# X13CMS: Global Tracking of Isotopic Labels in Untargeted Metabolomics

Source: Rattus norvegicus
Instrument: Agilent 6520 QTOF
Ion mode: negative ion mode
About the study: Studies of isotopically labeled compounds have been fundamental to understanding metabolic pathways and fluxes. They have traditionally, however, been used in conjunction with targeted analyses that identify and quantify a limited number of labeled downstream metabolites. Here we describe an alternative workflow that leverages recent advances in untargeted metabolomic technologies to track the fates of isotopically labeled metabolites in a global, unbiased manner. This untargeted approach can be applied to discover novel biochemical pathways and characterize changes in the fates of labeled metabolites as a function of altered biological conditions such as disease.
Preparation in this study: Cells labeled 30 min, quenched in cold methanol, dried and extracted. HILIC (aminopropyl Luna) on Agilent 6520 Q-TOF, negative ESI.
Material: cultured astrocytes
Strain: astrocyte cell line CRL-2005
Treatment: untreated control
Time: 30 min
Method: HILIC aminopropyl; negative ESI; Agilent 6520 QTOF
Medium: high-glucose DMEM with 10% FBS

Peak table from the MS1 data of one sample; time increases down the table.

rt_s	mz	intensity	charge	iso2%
1127	785.897	2.5e3	-	-
1127	727.924	2.4e3	-	-
1128	295.989	5.6e3	-	-
1128	536.854	4.2e3	-	-
1128	341.092	4.2e3	-	-
1128	587.094	3.2e3	-	-
1128	797.863	2.8e3	-	-
1128	619.927	2.6e3	-	-
1128	783.896	2.4e3	-	-
1129	396.894	8.3e3	-	-
1129	505.092	4.2e3	-	-
1129	680.815	3.4e3	-	-
1129	693.832	2.6e3	-	-
1129	297.066	2.5e3	-	-
1129	914.889	2.5e3	-	-
1130	316.888	1.1e4	-	-
1130	186.038	4.0e3	-	-
1130	379.068	3.2e3	-	-
1130	211.063	2.8e3	-	-
1131	514.807	2.9e3	-	-
1131	575.905	2.4e3	-	-
1131	890.877	2.4e3	-	-
1131	761.865	2.3e3	-	-
1131	398.891	8.4e3	-	-
1131	479.973	5.1e3	-	-
1131	353.946	4.2e3	-	-
1131	481.969	3.9e3	-	-
1131	456.850	3.8e3	-	-
1131	461.070	3.4e3	-	-
1131	758.820	2.8e3	-	-
1131	537.929	2.5e3	-	-
1131	539.926	2.5e3	-	-
1132	402.967	3.2e3	-	-
1132	317.966	3.0e3	-	-
1132	355.944	2.8e3	-	-
1132	656.769	2.7e3	-	-
1132	437.947	2.6e3	-	-
1132	375.924	2.6e3	-	-
1132	736.786	2.5e3	-	-
1133	239.074	2.5e3	-	-
1134	314.891	1.2e4	-	-
1134	397.972	5.9e3	-	-
1134	750.928	4.5e3	-	-
1134	320.964	3.4e3	-	-
1134	170.042	3.2e3	-	-
1134	680.821	2.9e3	-	-
1134	202.056	2.4e3	-	-
1135	258.011	6.6e3	-	-
1135	762.830	2.8e3	-	-
1135	679.873	2.6e3	-	-
1135	717.859	2.5e3	-	-
1136	424.012	4.1e3	-	-
1136	654.771	2.8e3	-	-
1136	577.902	2.6e3	-	-
1137	315.969	4.6e3	-	-
1137	399.968	4.1e3	-	-
1137	427.004	3.3e3	-	-
1137	271.944	2.8e3	-	-
1137	455.930	2.5e3	-	-
1137	741.888	2.4e3	-	-
1138	373.928	3.1e3	-	-
1138	540.859	2.4e3	-	-
1138	597.882	2.3e3	-	-
1139	739.875	2.3e3	-	-
1140	176.927	3.5e3	-	-
1140	389.018	2.7e3	-	-
1140	539.929	2.7e3	-	-
1140	646.919	2.6e3	-	-
1140	659.894	2.5e3	-	-
1140	575.899	2.3e3	-	-
1141	808.884	2.8e3	-	-
1141	301.096	2.7e3	-	-
1141	786.860	2.3e3	-	-
1141	331.899	2.3e3	-	-
1142	233.967	4.3e3	-	-
1142	216.050	2.9e3	-	-
1142	695.008	2.8e3	-	-
1142	564.916	2.7e3	-	-
1142	457.927	2.4e3	-	-
1142	719.073	2.3e3	-	-
1142	741.876	2.3e3	-	-
1143	726.890	3.9e3	-	-
1143	269.087	3.5e3	-	-
1143	426.998	3.4e3	-	-
1143	229.077	2.6e3	-	-
1143	351.881	2.6e3	-	-
1143	484.956	2.5e3	-	-
1144	165.970	6.0e3	-	-
1144	750.912	2.6e3	-	-
1145	424.974	4.6e3	-	-
1145	508.997	3.1e3	-	-
1145	291.925	2.5e3	-	-
1146	167.968	2.6e3	-	-
1146	300.111	2.4e3	-	-
1146	371.147	2.3e3	-	-
1146	635.856	2.3e3	-	-
1146	242.074	9.6e3	-	-
1146	257.074	6.7e3	-	-
1146	235.965	3.2e3	-	-
1146	250.056	2.3e3	-	-
